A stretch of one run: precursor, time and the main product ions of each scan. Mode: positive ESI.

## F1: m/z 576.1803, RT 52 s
m/z	интенсивность
121.028	6611
122.034	302
146.059	1056
159.088	357
188.069	9999
189.073	1260
196.060	4990
197.062	1134
198.067	313
205.097	1417
270.028	338

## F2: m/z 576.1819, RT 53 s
m/z	интенсивность
121.028	5663
122.031	545
144.081	532
146.058	1715
159.088	330
188.070	9999
189.073	1875
196.060	5483
197.065	330
205.094	1492
206.099	405
396.052	315

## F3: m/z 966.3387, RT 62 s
m/z	интенсивность
248.986	785
315.046	561
470.151	729
710.954	486
746.900	480
966.341	9999

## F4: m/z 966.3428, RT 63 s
m/z	интенсивность
257.991	584
362.990	689
470.154	1509
557.059	532
948.338	577
966.336	9999

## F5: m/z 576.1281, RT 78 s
m/z	интенсивность
105.033	1048
174.022	808
192.033	984
210.043	3003
218.012	1031
228.054	4338
229.057	371
236.022	2187
254.033	9999
255.034	1086
272.043	2981
273.047	360
277.050	373
327.100	1719
345.111	1753
358.060	381
371.090	422
397.068	2093
398.073	519
415.080	3274
416.084	848
471.033	336

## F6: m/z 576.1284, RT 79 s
m/z	интенсивность
105.033	573
174.022	711
180.066	364
192.033	1199
210.043	2878
218.012	1350
228.054	3879
236.022	2134
237.028	321
254.033	9999
255.035	1102
272.043	2654
273.047	463
309.091	353
327.100	2064
328.103	349
345.110	1777
346.115	335
353.076	488
358.059	414
371.088	674
397.069	1943
398.075	464
415.080	3618
416.082	720
471.033	338

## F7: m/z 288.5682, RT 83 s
m/z	интенсивность
105.033	9999
106.037	859
162.022	360
163.007	613
174.022	3271
175.032	304
178.015	346
183.034	507
184.002	519
192.031	3244
193.041	544
196.025	818
197.009	391
198.045	466
199.026	463
210.002	366
210.043	9291
211.049	1030
214.042	676
215.028	886
218.008	358
228.054	9096
229.058	1235
236.021	664
254.035	2788
272.042	521
273.124	503

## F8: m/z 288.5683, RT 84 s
m/z	интенсивность
83.972	315
105.033	8398
106.036	339
118.065	389
163.008	432
174.021	2839
175.027	382
178.014	418
180.039	384
181.015	506
183.037	525
192.032	3166
193.034	332
196.027	549
198.043	408
199.027	1050
202.013	320
210.043	9999
211.044	1072
214.038	828
215.020	551
218.014	425
228.054	7509
229.056	1614
233.055	322
236.015	518
251.061	346
254.031	2422
272.057	327
273.121	630

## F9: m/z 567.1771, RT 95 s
m/z	интенсивность
160.033	420
178.036	452
192.031	371
206.047	584
210.045	476
236.057	387
259.075	3938
260.067	660
277.085	9999
278.088	1462
287.099	342
303.072	977
344.128	986
345.117	365

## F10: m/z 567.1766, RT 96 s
m/z	интенсивность
97.990	359
116.003	307
178.041	554
206.048	442
210.045	644
224.060	335
236.060	345
259.074	4018
260.060	583
277.086	9999
278.088	1603
279.086	516
295.095	701
303.070	737
344.132	854
345.115	611
479.198	433
567.184	347

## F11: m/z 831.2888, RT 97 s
m/z	интенсивность
259.075	3166
260.080	673
277.085	9423
278.092	1279
295.090	360
303.062	345
339.087	592
344.083	345
344.127	3335
345.118	788
362.138	552
395.124	965
396.132	655
431.119	348
435.127	937
462.176	438
479.197	3696
480.202	980
506.181	330
523.185	2245
524.196	660
549.159	365
567.176	9999
568.180	2510
569.176	844

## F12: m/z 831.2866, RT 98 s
m/z	интенсивность
245.078	401
259.076	2169
260.080	414
277.085	9999
278.087	2386
287.101	715
295.089	368
300.102	492
309.083	505
321.079	311
344.129	4445
345.130	1185
346.118	414
395.124	673
431.127	300
435.124	650
461.183	554
462.157	458
462.184	660
479.199	2712
480.200	997
481.182	305
505.176	430
523.192	1965
524.183	613
549.162	329
567.176	9218
568.182	2485
569.191	732

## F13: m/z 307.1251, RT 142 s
m/z	интенсивность
105.060	551
118.065	531
130.060	710
145.073	1114
159.095	763
173.070	5175
173.977	677
174.076	1048
185.110	551
187.083	3132
195.017	511
197.069	882
201.029	544
215.082	9999
216.085	2348
229.088	1817
230.102	850
247.114	1088
257.088	1632
289.114	537

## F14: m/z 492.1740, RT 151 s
m/z	интенсивность
184.016	1241
186.014	337
200.013	366
226.049	9999
227.056	3413
228.047	2702
229.054	979
299.138	6596
300.143	1112
301.136	1461
419.081	333

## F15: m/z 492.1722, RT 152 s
m/z	интенсивность
184.015	1448
186.009	318
200.011	667
226.050	9999
227.055	3066
228.048	3298
229.052	679
299.138	6074
300.141	1125
301.136	1789

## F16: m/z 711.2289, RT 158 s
m/z	интенсивность
100.079	627
106.064	9999
107.069	782
115.090	604
143.083	706
175.072	1435
197.093	687
227.043	657
241.066	786
248.138	3452
249.143	687
260.071	2619
269.056	982
276.132	3435
277.135	557
283.076	1064
299.065	1058
302.084	826
305.099	677
313.085	1177
322.120	1817
331.098	630
344.090	998
356.091	1924
374.102	2040
392.109	587
393.123	580
435.132	925
459.129	859
461.114	1788
477.142	2090
503.116	1171
507.166	939
551.146	1244
619.215	630
649.236	630

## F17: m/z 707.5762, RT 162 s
m/z	интенсивность
106.065	9999
115.086	772
143.077	911
160.042	789
171.077	1689
172.076	1017
175.073	961
186.124	828
211.107	1033
227.047	1239
227.102	767
229.116	1166
241.059	1306
242.103	828
248.139	7240
260.070	4267
269.060	1516
276.134	3049
283.078	1761
299.071	1100
302.084	1794
313.089	967
322.121	2178
331.095	800
344.087	1278
348.098	822
356.093	1044
374.101	2583
392.111	972
435.139	889
461.107	2595
477.139	3100
507.151	1589
551.143	1861
600.270	828
619.210	850

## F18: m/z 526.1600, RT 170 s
m/z	интенсивность
106.065	9999
107.067	1734
118.064	1025
128.051	3047
132.082	2236
134.059	1297
147.092	2093
151.086	2129
160.041	4043
164.066	1039
173.067	1283
174.056	8466
175.084	3520
176.086	982
189.070	1986
191.083	2114
201.065	3154
213.062	1211
216.083	1111
218.094	2121
220.108	1627
241.067	1190
248.104	1175
259.070	3498
261.106	1699
262.097	1147
264.099	1512
265.105	925
279.118	3972
289.096	1104
307.110	5854
309.108	1305
324.137	5532
325.140	1355
333.091	2995
350.112	1770

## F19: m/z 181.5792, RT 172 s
m/z	интенсивность
135.011	4499
135.051	2059
140.034	1849
147.034	3552
148.020	2749
148.055	9999
153.023	1936
155.056	1849
163.027	2120
164.015	1714
164.050	2761
171.056	2392
173.048	2539
174.058	2849
175.028	3318
176.015	6620
177.021	1849
178.029	1948
179.061	3217
180.033	2639

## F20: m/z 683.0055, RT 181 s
m/z	интенсивность
110.072	1645
116.067	1564
121.029	2014
126.055	2942
129.103	962
138.054	3261
144.065	4143
166.091	1065
167.035	4287
168.068	2020
171.117	956
178.045	1222
179.034	1446
184.063	1119
185.088	1802
186.075	2368
186.126	2198
196.061	1788
197.041	4846
203.100	1365
204.087	5527
205.090	1311
214.072	1317
215.058	2539
256.086	1160
274.089	9999
275.096	1283
280.164	1037
292.105	3527
308.171	2737
385.208	1324
396.260	1235
478.254	2383
496.242	1788
500.268	1031
622.029	2232

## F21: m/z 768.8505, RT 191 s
m/z	интенсивность
120.082	2583
129.068	1012
141.066	1942
145.061	2264
159.076	3076
175.120	3061
187.070	9999
242.077	1959
244.091	1252
246.112	1057
256.097	1653
274.103	4157
284.083	1385
285.119	1363
301.127	957
313.116	1948
331.124	2103
359.118	1847
361.128	1080
389.128	1163
415.147	1080
442.151	1252
445.249	7597
446.153	1836
446.250	946
453.165	1046
460.173	2175
556.274	1291
565.236	1235
574.297	4675
575.292	1481
632.217	1219
645.333	8573
646.332	3750
758.420	6254
759.411	1658

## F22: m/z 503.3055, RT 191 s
m/z	интенсивность
89.058	3108
93.924	462
110.069	693
120.082	1479
129.101	676
131.069	1507
133.046	520
133.084	9999
134.094	543
135.087	716
141.064	878
171.078	647
175.068	670
175.098	491
175.120	624
177.110	1953
184.072	532
185.065	526
197.127	630
201.091	1554
203.071	572
221.143	1040
224.130	549
228.089	595
239.150	572
243.138	474
271.150	474
274.086	479
283.105	878
284.115	497
306.124	543
339.217	491
351.055	659
354.168	797
445.262	1057
454.084	549

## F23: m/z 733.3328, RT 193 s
m/z	интенсивность
120.080	2295
130.047	1266
141.064	1183
159.077	1711
175.072	3610
175.118	2256
185.055	5444
187.071	6186
203.067	2108
227.059	1106
242.077	9999
243.144	1167
244.091	2658
260.090	3391
274.102	1601
284.090	1761
302.095	1568
320.124	2064
341.113	1310
359.113	1194
361.128	1546
388.222	1062
389.125	1876
428.144	1266
433.217	1139
445.251	6855
446.163	1327
446.256	1360
561.175	2279
574.297	3435
575.283	1034
645.333	8988
646.333	2773
647.333	1139
690.234	1783
708.241	1728

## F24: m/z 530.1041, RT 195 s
m/z	интенсивность
108.046	326
110.061	1333
126.055	962
138.055	3330
139.060	369
156.064	530
170.027	2751
185.052	897
320.082	350
321.089	837
354.071	9999
355.076	1789
356.065	396

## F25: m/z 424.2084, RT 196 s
m/z	интенсивность
104.109	682
110.070	713
114.042	511
121.095	701
125.083	498
137.059	922
163.059	609
180.083	1365
184.073	2934
188.065	762
190.063	910
195.083	1550
201.084	517
202.091	861
207.089	9999
208.093	2103
235.095	1672
250.101	474
256.042	603
301.116	498
369.209	474
421.233	1088

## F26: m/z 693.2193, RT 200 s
m/z	интенсивность
132.044	745
137.070	369
143.081	795
175.071	1852
183.076	674
195.058	367
205.043	682
227.048	4108
228.051	402
229.118	431
233.037	415
241.063	921
269.057	500
277.028	804
299.068	825
348.102	947
415.109	355
417.120	359
461.112	7236
462.114	1631
463.111	563
503.122	2907
504.129	758
507.157	514
533.134	2281
534.136	524
551.145	9999
552.147	2379
553.145	868
693.213	336

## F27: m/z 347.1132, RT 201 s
m/z	интенсивность
85.032	737
87.053	414
97.043	661
102.003	442
105.037	709
106.066	776
111.045	406
114.035	948
115.049	3134
116.055	538
130.056	466
132.045	2119
137.068	1454
139.081	478
143.046	438
143.082	9999
144.084	502
157.057	490
171.065	482
173.057	534
175.068	1071
177.052	514
190.034	534
195.058	581
196.061	454
205.039	741
206.029	597
207.061	526
214.068	434
227.049	2489
227.119	458
228.053	561
234.021	538
235.064	414
253.095	665
345.185	641

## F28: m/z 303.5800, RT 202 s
m/z	интенсивность
106.065	2795
114.037	9999
115.040	602
115.086	1008
128.048	802
130.063	569
146.060	2457
153.034	1000
160.042	7006
161.049	682
162.042	816
171.042	1033
173.066	799
176.029	643
178.004	612
178.084	940
180.104	756
188.069	1094
189.054	5000
190.017	647
191.068	676
199.040	1338
201.058	630
205.043	637
206.077	614
207.064	4772
213.104	579
215.085	660
216.064	657
217.047	2403
226.039	579
229.028	606
230.128	548
241.097	1294
247.039	1123
265.048	1261

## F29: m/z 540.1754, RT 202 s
m/z	интенсивность
106.065	9999
114.039	652
118.061	510
127.050	658
132.044	1121
146.061	1194
160.043	4038
172.042	536
173.071	3259
174.054	610
178.086	3818
187.053	671
200.036	1830
201.066	4282
202.066	706
206.082	2876
213.066	1836
217.064	889
218.026	870
220.104	1014
223.108	1996
232.064	1313
233.090	1066
241.060	1332
247.073	753
249.088	2322
259.071	4440
260.074	741
264.098	2534
285.125	745
287.085	1294
289.096	526
333.089	7987
334.095	1332
365.116	759
382.142	764

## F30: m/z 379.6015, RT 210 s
m/z	интенсивность
114.037	2285
115.050	1440
118.064	743
120.011	756
122.026	944
132.044	1712
143.081	9999
144.082	669
146.059	468
151.983	1515
160.042	3637
161.043	426
161.072	877
173.071	814
177.999	487
185.073	314
201.065	779
207.075	591
213.066	735
217.062	547
241.031	988
259.073	1036
274.063	1169
320.067	522
333.089	309
336.064	471
338.080	331

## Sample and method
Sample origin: Homo sapiens
Acquired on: maXis
Sample: material: plasma
Project: S aureus infection biomarkers
Tags: GNPS, Metabolomics, plasma, human
